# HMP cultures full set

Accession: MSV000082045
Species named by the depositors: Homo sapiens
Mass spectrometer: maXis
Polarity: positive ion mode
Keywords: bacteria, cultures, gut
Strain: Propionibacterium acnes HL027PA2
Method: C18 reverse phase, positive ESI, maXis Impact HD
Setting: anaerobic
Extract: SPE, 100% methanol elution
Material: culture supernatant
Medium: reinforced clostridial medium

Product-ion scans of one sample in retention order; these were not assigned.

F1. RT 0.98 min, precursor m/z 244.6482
86.0955 6, 120.0784 6, 129.1005 7, 130.0654 4, 141.0665 8, 194.9680 4,
197.0917 100, 198.0950 12, 227.1305 9, 243.1320 6

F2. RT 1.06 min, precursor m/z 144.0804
99.0454 14, 117.0674 4, 118.0639 3, 119.9309 3, 127.0407 7, 142.0706 5,
144.0788 100

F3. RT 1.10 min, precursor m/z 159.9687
87.0195 8, 90.9475 8, 109.0232 10, 113.0472 10, 113.9651 7, 115.0221 7,
135.0565 9, 136.9549 7, 141.0165 15, 142.8369 5, 143.0164 100, 144.0219 10,
144.0796 38, 145.1753 13, 149.9889 7, 153.9525 10, 154.0660 11, 159.9712 24

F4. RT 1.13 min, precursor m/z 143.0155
82.0417 57, 87.0249 57, 101.0148 100, 113.9662 92, 115.0197 100, 121.0221 88,
125.0341 63, 127.0385 55, 127.1142 57, 129.0235 51, 134.0866 49

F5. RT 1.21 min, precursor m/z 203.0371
96.0840 10, 113.0683 8, 115.9983 8, 117.9330 6, 121.0330 9, 121.0953 10,
127.0380 100, 153.1011 6, 155.0352 8, 155.0847 17, 156.0513 11, 159.0880 11,
160.0879 8, 161.9661 8, 164.0826 8, 182.0352 10, 186.0737 8, 188.0777 15

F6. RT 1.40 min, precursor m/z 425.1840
86.0973 74, 129.1038 45, 136.0737 87, 165.0750 100, 181.0834 44, 182.0831 56,
189.0794 45, 197.1281 94, 235.0840 98, 261.1194 86, 295.1151 45, 309.1393 59,
329.1765 44, 340.1383 58, 343.6531 65, 344.1610 41, 355.1930 50, 391.1871 77

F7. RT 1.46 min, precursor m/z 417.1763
110.0701 14, 115.0555 21, 125.0704 28, 129.1015 26, 130.0624 16, 132.0825 15,
159.0890 100, 170.0587 15, 171.1098 15, 197.1266 16, 256.1400 71, 257.1459 13,
283.1062 21, 284.1392 41, 303.0966 38, 320.1252 83, 415.2477 12, 415.6683 16

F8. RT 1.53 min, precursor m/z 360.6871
84.0788 31, 84.9591 14, 116.0688 42, 120.0768 16, 129.0730 12, 139.0589 12,
149.0202 12, 157.0927 23, 176.9643 13, 199.1765 15, 227.0022 19, 241.0576 12,
280.0963 18, 317.1121 15, 318.1136 12, 327.2244 12, 333.0508 100, 360.6866 31

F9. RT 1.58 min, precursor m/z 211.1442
98.0510 8, 107.0489 6, 114.0931 6, 124.9835 5, 138.1299 5, 141.0049 7,
154.0748 10, 155.1508 10, 165.1364 6, 168.0498 6, 177.0539 17, 180.0641 7,
182.0702 5, 183.1397 6, 184.0753 7, 185.1579 5, 191.0668 8, 211.1436 100

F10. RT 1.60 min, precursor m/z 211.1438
86.1005 6, 114.0926 11, 120.0790 12, 124.0705 6, 128.0508 6, 138.1315 11,
140.1398 6, 141.0465 6, 151.1210 7, 155.0719 7, 164.0831 6, 166.0444 8,
168.0470 6, 177.0585 9, 189.0577 11, 198.0397 8, 208.0938 7, 211.1466 100

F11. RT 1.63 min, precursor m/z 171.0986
102.0481 3, 104.0304 5, 117.0563 3, 118.9473 3, 121.9207 2, 122.0380 13,
124.9904 3, 127.9457 3, 130.0047 5, 130.0605 3, 137.0285 4, 142.0638 3,
143.0034 4, 145.0659 3, 171.0991 100

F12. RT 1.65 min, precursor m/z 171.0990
84.9578 2, 110.9958 2, 113.0336 3, 121.0551 4, 122.0410 16, 124.9695 2,
128.0684 3, 137.0252 2, 153.0037 3, 155.9784 4, 160.0506 3, 161.0107 2,
161.0643 4, 171.0989 100

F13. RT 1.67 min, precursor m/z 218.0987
84.9598 7, 87.0821 6, 95.0270 5, 104.0282 7, 113.0355 82, 115.0766 5,
122.0411 100, 130.0643 9, 143.0567 5, 152.0613 9, 153.0238 6, 161.0129 8,
161.0637 53, 170.0709 41, 171.0320 10, 179.0582 6, 189.0443 23, 207.0514 22

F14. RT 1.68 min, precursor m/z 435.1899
112.0869 12, 143.0385 24, 161.0486 46, 171.0322 17, 179.0579 22, 189.0399 28,
207.0598 19, 225.0636 34, 229.1166 15, 243.0762 13, 275.1152 18, 293.1281 100,
295.1430 19, 303.1145 33, 321.1201 99, 322.1253 11, 339.1290 84, 433.2007 11

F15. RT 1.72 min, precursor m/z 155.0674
81.0680 11, 87.0023 11, 90.9521 9, 97.0278 25, 97.0669 6, 98.9839 10,
111.9650 15, 113.9621 73, 127.1244 9, 131.9709 100, 133.9806 11, 135.0329 12,
136.0731 8, 139.9953 10, 140.9440 9, 143.0732 7, 153.0594 7, 155.0654 26

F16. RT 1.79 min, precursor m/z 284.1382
87.0795 15, 115.0751 36, 122.0400 17, 128.9863 22, 146.9975 18, 152.0607 16,
155.0679 21, 161.0634 59, 170.0713 100, 171.0320 23, 179.0591 18, 189.0449 30,
207.0553 55, 218.0976 97, 225.0581 16, 227.1345 17, 243.0524 26, 261.0618 36

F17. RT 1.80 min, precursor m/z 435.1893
120.0799 10, 143.0377 18, 161.0485 42, 171.0328 15, 179.0590 29, 189.0434 29,
207.0523 43, 211.1454 12, 225.0634 16, 275.1140 28, 293.1263 83, 294.1315 7,
303.1135 25, 321.1221 100, 322.1264 11, 339.1310 95, 340.1305 12, 433.2216 22

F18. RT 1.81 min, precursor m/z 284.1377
104.0307 28, 110.9735 32, 113.0355 30, 115.0738 24, 128.9840 34, 142.9996 23,
146.9965 35, 153.0247 19, 155.0633 23, 161.0645 77, 170.0713 100, 179.0234 15,
189.0445 49, 207.0547 74, 218.0969 86, 227.1423 23, 243.0537 17, 261.0645 45

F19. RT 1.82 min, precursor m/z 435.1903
120.0805 7, 129.1006 8, 143.0388 10, 161.0491 19, 171.0311 8, 179.0583 20,
189.0439 30, 207.0532 21, 211.1434 10, 225.0671 15, 247.1183 9, 275.1162 7,
293.1259 56, 303.1097 13, 321.1215 77, 339.1312 100, 340.1326 13, 433.2204 14

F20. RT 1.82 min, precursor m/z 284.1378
104.0307 17, 110.9736 15, 113.0370 46, 115.0754 28, 122.0408 29, 143.0394 13,
155.0697 26, 161.0658 31, 170.0686 87, 171.0341 14, 189.0423 43, 207.0539 63,
218.0992 100, 227.1082 12, 227.1370 27, 243.0549 18, 261.0663 19, 279.0757 17

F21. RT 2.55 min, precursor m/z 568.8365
86.0963 10, 115.0868 5, 129.1010 12, 133.0607 5, 198.1231 5, 213.0870 8,
226.1185 21, 230.1130 100, 231.1140 15, 339.2018 6, 468.2457 7

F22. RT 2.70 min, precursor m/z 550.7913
120.0800 6, 127.0863 5, 133.0604 5, 136.0751 32, 155.0809 20, 183.1488 10,
213.0867 10, 217.1330 15, 230.1128 100, 231.1156 11, 235.1429 18, 245.1281 9,
252.1337 4, 263.1385 10, 337.2232 13, 365.2169 19

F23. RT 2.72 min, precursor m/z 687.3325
86.0955 36, 120.0796 32, 129.1021 14, 167.0817 21, 185.0920 18, 212.1032 16,
215.1378 13, 217.0808 25, 218.0898 14, 229.1533 100, 230.1561 13, 235.1068 13,
288.1176 16, 331.1754 17, 440.2471 32, 441.2509 11, 684.3719 16, 685.3661 44

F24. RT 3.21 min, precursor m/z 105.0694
79.0536 8, 105.0703 100

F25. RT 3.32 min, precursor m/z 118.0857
115.5153 12, 118.0871 100

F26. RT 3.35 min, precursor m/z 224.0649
109.0284 30, 114.0716 20, 132.9938 27, 151.0238 31, 162.0631 38, 178.0411 16,
179.0760 27, 183.0964 21, 191.0005 100, 191.9999 28, 192.9995 24, 207.0349 49,
209.0091 88, 209.2055 30, 210.0141 28, 211.0161 16, 214.9891 20, 216.9937 11

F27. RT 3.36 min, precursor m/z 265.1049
84.0785 5, 90.9514 7, 132.0808 11, 154.0585 8, 155.0829 5, 192.8189 10,
223.0649 5, 223.1263 8, 237.0987 15, 245.1290 11, 263.1330 7, 263.2433 3,
265.1033 100

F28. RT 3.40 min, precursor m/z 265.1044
95.0912 20, 121.0795 11, 135.1187 10, 154.0522 11, 164.1063 11, 167.0890 12,
181.1089 12, 193.1000 11, 207.1032 12, 215.0985 12, 231.0202 10, 232.1228 15,
233.1283 34, 253.0621 16, 254.1395 8, 263.0606 11, 263.1491 14, 265.1030 100

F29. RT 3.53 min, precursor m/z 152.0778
98.9876 6, 108.9985 17, 109.0474 10, 110.9740 9, 116.9857 12, 117.0425 14,
126.1121 8, 128.9708 11, 129.0620 100, 133.0617 11, 136.0485 7, 138.0241 30,
138.0671 81, 141.0742 12, 142.1145 6, 149.8149 8, 150.0722 23

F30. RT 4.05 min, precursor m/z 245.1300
107.0410 9, 120.0787 22, 143.0355 11, 144.1509 18, 144.9973 9, 154.0707 11,
163.0970 11, 167.1066 9, 185.1270 13, 209.0517 15, 212.1404 17, 217.1358 27,
219.1071 14, 233.0251 10, 233.1058 15, 240.9820 12, 242.0388 12, 245.1317 100

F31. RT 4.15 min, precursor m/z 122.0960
103.0536 10, 104.0618 9, 105.0695 100, 122.0940 62

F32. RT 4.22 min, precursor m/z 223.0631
110.1006 78, 125.0214 40, 135.0906 31, 138.0589 67, 149.0210 49, 153.9610 38,
156.9788 55, 164.1197 40, 177.9824 55, 178.0338 33, 190.9758 33, 190.9994 49,
197.1314 55, 199.9900 33, 200.9781 45, 207.0175 35, 209.0096 33, 223.0636 100

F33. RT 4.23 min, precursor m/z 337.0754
97.1019 12, 119.0926 15, 128.9881 10, 136.9200 9, 145.0993 12, 149.0565 8,
184.9847 12, 211.9658 12, 248.9233 9, 249.0842 10, 265.0513 10, 277.2164 12,
279.0108 13, 313.1118 18, 316.1444 12, 317.1673 8, 335.0241 16, 337.0747 100

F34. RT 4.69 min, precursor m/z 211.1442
75.0252 5, 86.0973 11, 98.0613 3, 114.0900 9, 122.0664 5, 135.1160 5,
138.1313 9, 152.9914 8, 153.0567 5, 154.0654 6, 155.0807 5, 155.1190 3,
183.1462 6, 188.1017 4, 194.1180 4, 209.1869 3, 211.1463 100

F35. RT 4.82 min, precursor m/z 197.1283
74.9313 7, 100.0776 10, 113.1034 11, 127.0880 9, 135.0791 12, 140.9355 12,
154.0684 9, 155.0682 5, 157.0310 4, 169.1392 10, 173.0118 10, 175.9583 5,
197.1260 100

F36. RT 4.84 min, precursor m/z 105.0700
80.0973 5, 105.0696 100

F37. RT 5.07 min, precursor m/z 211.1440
84.9579 6, 86.0913 15, 126.1026 6, 130.0085 4, 136.1283 6, 138.0632 7,
138.1329 4, 142.0238 9, 142.0562 5, 145.0147 6, 154.0719 7, 155.1662 7,
169.0241 3, 177.0999 6, 183.1495 18, 184.1145 7, 203.0991 9, 211.1456 100

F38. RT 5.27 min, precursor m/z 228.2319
86.0563 12, 86.0946 16, 88.0786 8, 93.0723 9, 127.9971 7, 138.0570 11,
142.9907 9, 167.0313 14, 181.0810 9, 181.1182 17, 182.9966 6, 189.1070 9,
204.0323 13, 210.2015 12, 225.0446 8, 228.2336 100

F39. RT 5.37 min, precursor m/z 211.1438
80.9477 7, 81.0311 8, 84.9613 6, 86.0976 12, 98.0583 8, 99.0636 6,
114.0945 10, 149.0044 6, 154.0694 13, 155.1553 8, 159.0440 6, 169.9541 8,
173.9979 6, 176.0250 14, 183.1520 16, 192.9958 8, 211.1459 100

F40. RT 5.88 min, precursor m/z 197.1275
96.0383 11, 98.0568 12, 115.0584 9, 125.9616 5, 135.0366 16, 137.0548 7,
169.1247 13, 172.9583 7, 172.9737 7, 180.1046 10, 190.9927 9, 197.1246 100

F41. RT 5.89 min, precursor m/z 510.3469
189.0404 5, 311.2481 7, 311.2952 100, 312.2982 38, 313.2961 6, 430.3925 9,
454.0530 4, 479.3121 4, 510.3515 40

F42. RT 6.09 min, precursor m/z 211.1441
86.0975 6, 98.0572 16, 138.1172 5, 151.0395 6, 162.0091 6, 168.1358 5,
170.1528 5, 183.1561 8, 211.1454 100

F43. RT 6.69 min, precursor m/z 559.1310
150.0464 4, 175.0265 3, 188.0699 3, 209.0238 4, 219.1037 3, 225.0426 3,
227.0392 3, 287.0005 3, 288.9223 4, 301.2146 5, 356.0687 5, 357.0710 5,
373.0962 6, 375.1013 4, 484.7437 3, 488.0178 3, 495.0744 4, 559.1301 100

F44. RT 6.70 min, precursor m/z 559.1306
86.0970 5, 208.0359 6, 227.0249 7, 227.0900 5, 270.9677 6, 285.0415 5,
286.0146 5, 299.0544 6, 301.0275 6, 301.0678 5, 307.8300 5, 373.0947 5,
374.1052 6, 375.0938 6, 380.1103 6, 392.1977 7, 557.2637 5, 559.1298 100

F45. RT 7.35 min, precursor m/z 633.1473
148.0079 2, 184.8854 2, 224.0695 2, 225.0608 9, 266.9983 2, 268.9891 2,
287.0034 2, 301.0739 3, 355.0664 2, 357.0638 3, 371.1087 3, 373.0940 4,
374.1058 3, 375.1103 2, 420.2378 2, 427.0249 2, 617.0018 2, 633.1490 100

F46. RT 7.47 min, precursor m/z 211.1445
86.0942 16, 98.0598 10, 117.0684 10, 150.0742 11, 154.0825 11, 170.2003 8,
183.1485 28, 211.1455 100

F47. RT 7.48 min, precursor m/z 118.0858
76.9323 13, 118.0860 100

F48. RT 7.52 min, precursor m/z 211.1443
86.0957 11, 98.0533 8, 114.0601 5, 114.0788 5, 138.1290 9, 159.9874 6,
166.0860 5, 177.1621 4, 183.1413 9, 184.1504 9, 185.1637 9, 186.1687 9,
211.1473 100

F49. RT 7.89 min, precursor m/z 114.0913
99.0075 14, 114.0919 100

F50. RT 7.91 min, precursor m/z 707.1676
91.0553 2, 223.0634 4, 225.0369 4, 227.0163 3, 285.0225 3, 290.9633 3,
297.0831 4, 301.0610 5, 356.0717 3, 357.0721 4, 371.0966 7, 372.0968 4,
373.0984 4, 424.7492 3, 445.1196 6, 447.1119 5, 563.5039 12, 707.1675 100

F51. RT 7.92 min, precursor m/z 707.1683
80.9470 14, 108.0837 7, 162.9094 7, 185.0910 5, 209.0083 5, 224.0603 6,
225.0404 10, 267.0005 5, 283.0441 4, 299.0509 6, 302.0602 5, 344.7643 6,
373.0899 6, 374.1027 5, 518.6229 5, 563.5133 13, 564.5422 5, 707.1679 100

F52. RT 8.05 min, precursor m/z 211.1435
86.0928 10, 114.0816 6, 126.0528 5, 127.9756 6, 134.1079 6, 138.1296 15,
155.1607 9, 183.1461 11, 211.1412 100

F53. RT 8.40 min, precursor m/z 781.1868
80.9488 4, 223.0619 6, 226.0554 5, 285.0118 5, 286.0136 3, 299.0670 5,
300.0684 3, 302.0517 3, 355.0684 8, 356.0844 3, 357.0691 6, 359.0309 4,
371.1050 7, 372.1036 5, 373.0996 4, 431.0878 4, 446.1172 4, 781.1883 100

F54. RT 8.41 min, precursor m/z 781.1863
149.0445 6, 182.0806 3, 208.0295 3, 225.0446 6, 226.0410 3, 266.9921 5,
285.0061 4, 287.0039 3, 299.0654 4, 300.0565 6, 301.0580 3, 355.0699 4,
356.0698 6, 371.0999 5, 372.1050 5, 373.0972 10, 445.1452 3, 781.1850 100

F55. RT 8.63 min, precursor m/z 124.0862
107.0586 5, 124.0860 100

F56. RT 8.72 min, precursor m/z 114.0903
79.0542 12, 84.0771 5, 91.0022 7, 103.0095 6, 114.0926 100

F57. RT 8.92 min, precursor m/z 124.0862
83.0523 5, 124.0861 100

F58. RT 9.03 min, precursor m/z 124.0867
96.0421 5, 105.0674 5, 106.0348 4, 106.9966 3, 107.0603 4, 108.0434 5,
116.9702 3, 124.0882 100

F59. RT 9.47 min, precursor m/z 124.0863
83.0592 2, 84.0440 3, 106.0725 12, 109.1312 5, 124.0846 100
